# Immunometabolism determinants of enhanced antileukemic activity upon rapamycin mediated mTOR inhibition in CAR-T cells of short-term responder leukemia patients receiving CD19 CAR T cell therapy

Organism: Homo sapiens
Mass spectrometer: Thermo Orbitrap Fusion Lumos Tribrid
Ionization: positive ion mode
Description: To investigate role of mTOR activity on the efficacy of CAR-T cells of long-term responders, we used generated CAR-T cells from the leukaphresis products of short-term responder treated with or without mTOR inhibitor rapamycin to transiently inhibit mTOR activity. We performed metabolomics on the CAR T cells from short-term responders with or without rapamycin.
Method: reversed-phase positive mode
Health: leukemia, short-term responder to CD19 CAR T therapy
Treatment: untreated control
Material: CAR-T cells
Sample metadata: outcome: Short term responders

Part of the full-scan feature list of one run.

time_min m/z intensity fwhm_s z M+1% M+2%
12.72 291.1958 1.0e6 11 1 25 -
12.72 417.2099 4.1e5 60 - - -
12.72 502.2695 3.4e5 18 - - -
12.72 227.1644 3.3e5 38 - - -
12.73 344.2431 7.9e5 17 - - -
12.75 327.2166 5.5e5 35 - - -
12.76 429.2480 5.5e5 5 - - -
12.76 229.1800 4.8e5 6 - - -
12.76 181.1588 4.1e5 41 - - -
12.77 349.1989 1.1e6 38 - - -
12.77 175.1482 7.2e5 6 - - -
12.77 451.2308 4.4e5 9 - - -
12.77 165.1638 3.6e5 10 - - -
12.78 211.1692 1.2e6 5 - - -
12.78 193.1587 8.6e5 6 - - -
12.78 411.2367 5.4e5 31 - - -
12.78 407.2046 4.0e5 75 - - -
12.78 191.1431 3.9e5 11 - - -
12.79 301.0755 1.6e6 4 1 18 -
12.79 293.1093 6.6e5 3 - - -
12.79 370.1918 3.7e5 6 - - -
12.79 633.3453 3.7e5 29 - - -
12.79 183.1744 3.6e5 48 - - -
12.79 203.1431 3.4e5 26 - - -
12.81 302.2328 6.3e5 31 - - -
12.82 251.2006 1.6e6 8 1 18 -
12.82 257.1746 1.1e6 7 - - -
12.82 501.2671 9.4e5 43 - - -
12.82 273.1880 8.5e5 63 - - -
12.82 457.2044 3.1e5 83 - - -
12.83 302.3055 1.3e6 4 - - -
12.83 575.3037 5.7e5 38 - - -
12.83 485.2358 3.9e5 45 - - -
12.84 343.1880 6.6e5 4 - - -
12.85 498.3633 4.6e5 7 - - -
12.85 316.1755 3.7e5 80 - - -
12.86 339.2162 4.1e5 110 - - -
12.86 258.2791 3.7e5 3 - - -
12.87 256.1807 1.2e6 59 - - -
12.87 223.1694 1.1e6 9 - - -
12.88 262.1778 1.4e6 4 - - -
12.88 318.3003 4.6e5 3 - - -
12.89 272.1857 5.0e5 5 - - -
12.89 300.2170 4.1e5 7 - - -
12.90 248.0590 5.1e5 4 - - -
12.90 225.0607 5.1e5 4 - - -
12.90 155.0703 3.1e5 13 - - -
12.91 239.1827 1.1e6 52 - - -
12.91 224.0634 6.5e5 4 - - -
12.91 225.1963 3.7e5 3 - - -
12.91 225.0432 3.6e5 3 - - -
12.91 284.1938 3.2e5 6 - - -
12.92 314.2327 3.4e5 9 - - -
12.92 371.1679 3.3e5 60 - - -
12.93 225.1487 7.8e5 6 - - -
12.94 254.2114 6.4e5 4 - - -
12.94 559.3087 4.8e5 48 - - -
12.94 272.2220 4.8e5 6 - - -
12.94 240.2322 3.2e5 2 - - -
12.95 343.2953 4.4e5 4 - - -
12.95 587.3037 4.1e5 61 - - -
12.96 423.2366 5.3e5 140 - - -
12.96 453.2097 4.8e5 148 - - -
12.96 165.1274 3.1e5 54 - - -
12.97 316.3211 1.0e6 4 - - -
12.97 485.2724 6.0e5 45 - - -
12.98 421.2205 3.9e5 90 - - -
12.99 297.2426 1.2e6 4 - - -
12.99 355.2456 1.0e6 4 - - -
12.99 333.2636 9.6e5 4 - - -
12.99 432.2593 4.7e5 55 - - -
13.00 413.2535 1.4e6 4 1 24 -
13.00 279.2319 1.2e6 4 1 19 -
13.00 435.2358 6.2e5 6 - - -
13.00 290.1964 3.1e5 15 - - -
13.01 282.2792 6.7e5 4 - - -
13.01 430.2799 5.6e5 5 - - -
13.01 300.2900 4.2e5 6 - - -
13.01 617.3502 3.4e5 7 - - -
13.01 627.3351 3.1e5 6 - - -
13.02 239.2007 5.5e5 11 - - -
13.02 395.2426 5.5e5 9 - - -
13.02 330.2275 3.8e5 41 - - -
13.02 502.2936 3.4e5 6 - - -
13.02 243.1227 3.2e5 90 - - -
13.03 558.4209 1.1e6 6 1 32 -
13.03 263.2005 3.2e5 17 - - -
13.03 422.2749 3.1e5 43 - - -
13.04 409.1623 1.8e6 4 1 29 -
13.04 432.2381 1.2e6 4 1 40 -
13.04 304.3000 1.0e6 4 1 21 -
13.04 425.1364 3.0e5 2 - - -
13.05 307.1532 6.5e5 10 - - -
13.05 427.1941 3.5e5 112 - - -
13.05 121.0648 3.2e5 6 - - -
13.06 249.1850 5.4e5 28 - - -
13.06 490.8173 3.0e5 6 - - -
13.07 415.2116 6.3e5 5 - - -
13.08 495.2569 4.6e5 72 - - -
13.08 372.3106 3.4e5 3 - - -
13.08 411.2732 3.3e5 10 - - -
13.08 171.1379 3.2e5 3 - - -
13.09 258.2792 4.2e5 3 - - -
13.09 459.2573 3.8e5 61 - - -
13.10 268.1989 9.2e5 12 - - -
13.10 449.1491 8.5e5 11 - - -
13.10 226.1229 6.9e5 5 - - -
13.10 323.2213 3.6e5 19 - - -
13.10 404.2281 3.3e5 79 - - -
13.10 265.1048 3.0e5 7 - - -
13.11 307.1886 2.0e6 33 1 16 -
13.11 515.2462 5.2e5 91 - - -
13.11 343.2111 3.4e5 61 - - -
13.11 217.1224 3.4e5 7 - - -
13.11 550.3226 3.1e5 34 - - -
13.12 149.0233 1.1e6 4 - - -
13.12 285.2062 1.1e6 23 - - -
13.12 177.0547 6.5e5 4 - - -
13.12 223.0964 4.4e5 4 - - -
13.12 444.2282 3.4e5 8 - - -
13.12 302.3055 3.3e5 4 - - -
13.13 277.1791 5.6e5 30 - - -
13.13 479.2624 4.0e5 76 - - -
13.13 183.1380 3.7e5 30 - - -
13.13 462.2701 3.6e5 17 - - -
13.13 399.2374 3.5e5 48 - - -
13.13 543.3144 3.1e5 21 - - -
13.14 263.1640 9.8e5 5 - - -
13.14 557.2932 6.2e5 93 - - -
13.16 437.2539 3.9e5 55 - - -
13.16 341.2321 3.8e5 18 - - -
13.16 253.2163 3.4e5 21 - - -
13.18 242.2116 9.8e5 7 - - -
13.18 272.2585 4.3e5 3 - - -
13.18 121.0886 3.0e5 11 - - -
13.19 556.4054 3.3e5 5 - - -
13.20 431.2064 3.8e5 2 - - -
13.21 506.2959 3.5e5 67 - - -
13.21 221.1902 3.3e5 5 - - -
13.22 768.5380 1.4e6 3 1 38 -
13.22 414.2156 4.8e5 4 - - -
13.22 751.5115 4.1e5 2 - - -
13.23 449.3487 6.5e5 4 - - -
13.23 337.2003 5.2e5 72 - - -
13.23 363.2159 3.2e5 16 - - -
13.24 437.1934 7.8e5 5 - - -
13.24 432.2381 7.0e5 4 - - -
13.24 155.0703 3.0e5 37 - - -
13.25 255.1955 2.2e6 5 1 19 -
13.25 276.1935 8.6e5 4 - - -
13.25 497.2728 6.6e5 164 - - -
13.25 111.5218 5.0e5 29 - - -
13.25 453.2473 3.8e5 103 - - -
13.25 464.2855 3.5e5 45 - - -
13.25 219.1746 3.4e5 7 - - -
13.25 272.2221 3.4e5 6 - - -
13.25 300.2535 3.4e5 4 - - -
13.25 429.2098 3.1e5 17 - - -
13.26 329.0052 2.1e6 6 - - -
13.26 333.1675 7.8e5 4 - - -
13.26 171.1379 6.7e5 5 - - -
13.26 237.1120 6.1e5 5 - - -
13.26 330.3368 4.1e5 3 - - -
13.26 365.1571 3.5e5 100 - - -
13.26 153.0546 3.1e5 72 - - -
13.27 267.1217 7.8e5 8 - - -
13.27 191.1795 4.0e5 6 - - -
13.27 467.2252 3.6e5 85 - - -
13.28 269.2112 1.3e6 7 1 19 -
13.28 331.0023 8.7e5 5 - - -
13.28 359.1681 3.6e5 69 - - -
13.29 569.2932 3.6e5 87 - - -
13.30 216.1383 4.2e5 3 - - -
13.31 297.1330 1.2e6 16 - - -
13.32 431.2065 7.5e5 6 - - -
13.32 453.1886 6.4e5 7 - - -
13.32 111.5218 4.8e5 15 - - -
13.32 465.2464 4.2e5 98 - - -
13.32 379.2108 4.1e5 77 - - -
13.32 526.2878 3.8e5 13 - - -
13.32 448.2906 3.7e5 74 - - -
13.33 133.0647 4.3e5 6 - - -
13.33 589.2833 3.5e5 9 - - -
13.33 581.3304 3.3e5 29 - - -
13.34 297.2063 4.6e5 45 - - -
13.34 113.0167 4.1e5 7 - - -
13.35 616.4631 9.3e5 7 1 36 -
13.35 478.3010 4.8e5 68 - - -
13.35 355.2110 4.1e5 111 - - -
13.35 490.3012 4.1e5 69 - - -
13.35 344.2067 3.3e5 8 - - -
13.35 421.2587 3.1e5 17 - - -
13.35 599.3406 3.1e5 11 - - -
13.36 283.1905 1.5e6 7 1 19 -
13.36 328.2484 4.4e5 15 - - -
13.36 525.2673 3.1e5 53 - - -
13.37 300.2171 5.1e5 4 - - -
13.37 346.2588 3.5e5 11 - - -
13.38 448.1650 1.1e6 4 - - -
13.38 452.2492 9.2e5 12 - - -
